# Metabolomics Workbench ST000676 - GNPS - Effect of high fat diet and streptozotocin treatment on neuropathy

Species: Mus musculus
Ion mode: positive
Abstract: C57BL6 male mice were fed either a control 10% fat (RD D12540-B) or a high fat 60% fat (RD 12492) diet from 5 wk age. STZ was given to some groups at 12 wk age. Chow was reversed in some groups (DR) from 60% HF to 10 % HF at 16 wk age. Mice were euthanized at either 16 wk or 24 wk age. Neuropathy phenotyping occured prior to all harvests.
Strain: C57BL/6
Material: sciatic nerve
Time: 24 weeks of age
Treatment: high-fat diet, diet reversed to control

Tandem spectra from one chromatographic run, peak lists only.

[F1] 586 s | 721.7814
59.065: 1395 / 88.110: 453 / 102.129: 490 / 116.143: 1352 / 340.363: 405 / 397.288: 303 / 422.262: 312 / 451.213: 1030 / 451.223: 403 / 494.539: 422 / 494.562: 464 / 495.580: 380 / 579.547: 365 / 580.539: 1886 / 606.551: 7326 / 606.674: 374 / 620.668: 1377 / 620.686: 871 / 634.684: 10000 / 662.709: 830 / 662.728: 634 / 663.718: 8345 / 685.714: 497 / 703.644: 302 / 703.689: 776 / 703.715: 690 / 703.744: 302 / 703.779: 402 / 704.512: 956 / 704.732: 604 / 704.755: 403 / 719.215: 407

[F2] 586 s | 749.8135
88.114: 508 / 494.563: 1149 / 634.576: 867 / 648.703: 690 / 660.601: 316 / 662.717: 10000 / 691.677: 2489 / 749.815: 6177

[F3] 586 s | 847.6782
184.073: 305 / 394.405: 186 / 569.467: 183 / 661.610: 460 / 662.613: 5451 / 760.585: 384 / 830.661: 211 / 847.672: 10000

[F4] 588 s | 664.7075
59.064: 370 / 284.295: 841 / 340.360: 260 / 440.204: 232 / 495.261: 454 / 496.272: 927 / 551.326: 325 / 552.330: 788 / 606.652: 6567 / 608.395: 1333 / 629.542: 238 / 629.661: 224 / 646.609: 497 / 647.654: 316 / 664.707: 10000

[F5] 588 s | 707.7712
102.127: 888 / 256.258: 488 / 284.293: 746 / 606.657: 5985 / 620.668: 10000 / 634.721: 380 / 649.660: 311 / 649.703: 1520 / 689.731: 1699 / 690.685: 755

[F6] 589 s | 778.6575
116.144: 327 / 193.013: 473 / 221.047: 1644 / 237.040: 448 / 461.291: 311 / 473.334: 2554 / 491.339: 598 / 507.444: 515 / 535.476: 409 / 677.745: 420 / 713.575: 499 / 725.610: 1058 / 743.618: 10000 / 761.623: 903

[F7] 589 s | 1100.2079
59.062: 330 / 494.565: 10000 / 495.564: 1013 / 495.587: 398 / 496.566: 797 / 657.622: 417 / 1041.933: 420 / 1046.877: 1660 / 1046.935: 316 / 1081.937: 749 / 1100.211: 4908

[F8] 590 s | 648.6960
59.063: 74 / 252.265: 103 / 264.268: 912 / 282.280: 135 / 284.293: 121 / 312.325: 165 / 326.340: 74 / 340.352: 126 / 588.609: 200 / 590.622: 515 / 600.624: 79 / 602.662: 70 / 612.602: 147 / 612.625: 91 / 613.657: 62 / 630.616: 2002 / 630.696: 67 / 631.642: 117 / 648.694: 10000

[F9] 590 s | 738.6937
339.289: 3352 / 439.410: 4438 / 521.460: 466 / 580.532: 1720 / 623.486: 509 / 623.516: 815 / 680.704: 1064 / 703.539: 389 / 703.585: 606 / 703.662: 9424 / 703.699: 335 / 721.441: 745 / 721.486: 1019 / 721.644: 548 / 721.665: 1469 / 738.695: 10000

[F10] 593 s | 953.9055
682.518: 199 / 766.603: 542 / 792.729: 837 / 795.607: 747 / 797.628: 604 / 808.655: 435 / 811.608: 294 / 848.791: 6289 / 853.642: 495 / 907.731: 491 / 953.915: 10000

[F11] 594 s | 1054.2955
147.064: 82 / 207.033: 108 / 221.085: 394 / 281.048: 529 / 295.106: 101 / 341.018: 294 / 355.072: 1136 / 415.021: 69 / 415.035: 92 / 429.085: 475 / 475.012: 66 / 489.067: 66 / 503.098: 241 / 503.125: 183 / 508.584: 631 / 509.588: 208 / 510.589: 102 / 510.599: 102 / 577.115: 244 / 652.652: 96 / 653.675: 58 / 1021.220: 96 / 1030.904: 362 / 1030.945: 169 / 1035.891: 624 / 1035.927: 73 / 1035.956: 73 / 1036.891: 194 / 1037.215: 73 / 1037.270: 194 / 1048.911: 144 / 1054.298: 10000

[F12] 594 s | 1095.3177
59.065: 211 / 264.273: 267 / 427.302: 170 / 508.574: 556 / 631.599: 276 / 634.575: 207 / 634.615: 656 / 648.634: 978 / 649.625: 489 / 650.621: 839 / 666.636: 779 / 667.641: 1027 / 668.621: 106 / 668.642: 213 / 668.668: 425 / 812.636: 156 / 1029.814: 264 / 1035.747: 88 / 1059.895: 179 / 1060.876: 312 / 1060.911: 2437 / 1060.948: 1556 / 1072.887: 1321 / 1072.918: 673 / 1075.965: 180 / 1076.906: 450 / 1076.943: 900 / 1077.927: 630 / 1077.961: 450 / 1078.914: 2103 / 1078.963: 1036 / 1095.323: 10000

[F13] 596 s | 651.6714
59.065: 59 / 265.269: 78 / 265.287: 117 / 266.274: 78 / 282.317: 169 / 284.288: 242 / 285.284: 81 / 298.312: 583 / 326.346: 138 / 338.373: 190 / 354.373: 545 / 508.578: 248 / 508.602: 129 / 534.598: 111 / 562.592: 102 / 564.620: 114 / 591.619: 135 / 591.647: 140 / 593.631: 93 / 604.637: 1436 / 604.683: 141 / 605.683: 114 / 619.657: 107 / 633.638: 1439 / 634.625: 528 / 651.669: 10000

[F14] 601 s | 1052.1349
508.580: 10000 / 633.636: 410 / 1033.918: 3574 / 1052.130: 9785

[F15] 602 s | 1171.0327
508.580: 10000 / 509.585: 302 / 1171.025: 5874

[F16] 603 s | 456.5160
284.323: 514 / 300.326: 2428 / 301.330: 10000 / 302.333: 9585 / 357.388: 629 / 358.397: 1378

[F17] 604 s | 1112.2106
508.581: 10000 / 534.593: 1035 / 668.657: 557 / 875.694: 400 / 1076.898: 444 / 1076.942: 1887 / 1094.953: 3606 / 1112.217: 2058

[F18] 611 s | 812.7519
264.269: 508 / 265.271: 338 / 534.596: 10000 / 627.528: 436 / 631.626: 334 / 632.624: 1034 / 650.648: 336 / 794.681: 840

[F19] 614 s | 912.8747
522.596: 10000 / 634.711: 311 / 854.727: 786

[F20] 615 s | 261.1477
98.977: 10000 / 99.977: 2203 / 124.028: 1248 / 140.000: 2417 / 140.008: 332 / 142.038: 668 / 159.000: 1943 / 160.036: 2660 / 201.069: 2385 / 220.085: 1663 / 242.963: 1747 / 243.111: 1311

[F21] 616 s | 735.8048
88.113: 822 / 184.073: 305 / 648.703: 10000 / 677.738: 462 / 735.802: 6265

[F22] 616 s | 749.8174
102.130: 1874 / 284.297: 509 / 340.349: 566 / 536.635: 464 / 648.703: 10000 / 661.714: 320 / 662.716: 6978 / 691.752: 1137 / 732.747: 312 / 732.776: 432 / 749.816: 8550

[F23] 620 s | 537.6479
284.331: 2678 / 285.334: 3201 / 535.719: 851 / 535.905: 10000

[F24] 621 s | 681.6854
282.315: 7373 / 338.378: 10000 / 340.393: 466 / 356.390: 475 / 496.262: 961 / 536.615: 895 / 551.335: 370 / 552.326: 1054 / 608.393: 1558 / 664.458: 4434 / 681.687: 3704

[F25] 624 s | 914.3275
608.860: 870 / 609.867: 6064 / 610.872: 6558 / 611.879: 5430 / 612.885: 3711 / 613.892: 1681 / 614.893: 267 / 914.327: 10000

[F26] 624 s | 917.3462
611.880: 3088 / 612.884: 10000 / 613.890: 8174 / 614.897: 2273 / 914.418: 441 / 917.344: 9868

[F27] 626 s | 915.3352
609.866: 912 / 610.871: 6045 / 611.878: 6357 / 612.884: 4597 / 613.891: 2035 / 614.894: 312 / 915.330: 10000

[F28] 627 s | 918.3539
611.894: 411 / 612.884: 2852 / 613.889: 9546 / 614.896: 2861 / 918.347: 10000

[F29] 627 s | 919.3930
612.886: 747 / 613.891: 7008 / 614.894: 10000 / 615.899: 1088

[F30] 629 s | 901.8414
577.519: 304 / 578.524: 497 / 599.503: 506 / 600.506: 862 / 601.520: 5170 / 602.523: 10000 / 603.535: 2859 / 604.538: 5709 / 627.533: 345 / 628.540: 910 / 866.771: 387 / 884.779: 2895

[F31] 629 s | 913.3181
607.862: 182 / 608.861: 2435 / 609.866: 2808 / 610.874: 2200 / 611.880: 1538 / 612.882: 935 / 613.894: 340 / 905.763: 107 / 913.323: 10000

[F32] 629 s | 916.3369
610.872: 527 / 611.879: 5044 / 612.885: 4561 / 613.891: 1836 / 614.892: 186 / 916.338: 10000

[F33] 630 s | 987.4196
88.112: 712 / 89.072: 58 / 328.358: 228 / 536.619: 89 / 537.609: 71 / 829.704: 81 / 829.751: 66 / 856.752: 68 / 893.746: 115 / 905.753: 1764 / 905.813: 193 / 921.287: 234 / 929.753: 180 / 929.793: 188 / 969.966: 72 / 987.425: 10000

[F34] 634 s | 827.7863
549.611: 150 / 551.503: 537 / 552.510: 2228 / 553.514: 3677 / 554.517: 2996 / 582.548: 128 / 809.667: 111 / 809.725: 212 / 827.779: 10000

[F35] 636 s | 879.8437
576.504: 626 / 577.512: 2190 / 578.520: 6342 / 579.524: 10000 / 580.527: 7725 / 581.543: 659 / 582.543: 465 / 603.531: 494 / 604.535: 3119 / 605.539: 6338 / 606.543: 5400 / 607.560: 449 / 862.783: 462

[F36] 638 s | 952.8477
203.180: 576 / 287.237: 721 / 313.250: 912 / 315.270: 985 / 339.289: 1210 / 341.303: 627 / 561.525: 892 / 562.631: 8851 / 577.521: 1630 / 579.528: 1025 / 589.553: 958 / 593.258: 1232 / 603.532: 3924 / 605.549: 10000 / 613.897: 818 / 614.893: 1797 / 615.896: 1945 / 616.902: 1608 / 621.294: 2260 / 625.522: 1396 / 627.532: 834 / 629.555: 1098 / 631.568: 5659 / 645.945: 1857 / 646.953: 5617 / 647.956: 4506 / 651.537: 3322 / 653.550: 7165 / 679.548: 1061 / 845.550: 4537 / 863.541: 852 / 870.742: 874 / 875.605: 1533 / 905.635: 1141 / 935.813: 7085

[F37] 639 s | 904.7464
601.518: 455 / 602.522: 1746 / 603.532: 4297 / 604.538: 8754 / 605.541: 10000 / 606.552: 1559 / 607.555: 1713 / 631.554: 309 / 887.797: 1072

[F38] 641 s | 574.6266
149.024: 2153 / 205.085: 1312 / 279.159: 2666 / 296.193: 136 / 564.641: 736 / 574.628: 10000

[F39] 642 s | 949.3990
564.632: 109 / 611.885: 294 / 612.881: 1586 / 613.883: 1082 / 643.931: 406 / 644.946: 3328 / 645.947: 1558 / 646.956: 175 / 933.823: 119 / 949.403: 10000

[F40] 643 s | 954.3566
564.644: 10000 / 937.827: 329 / 954.355: 2334
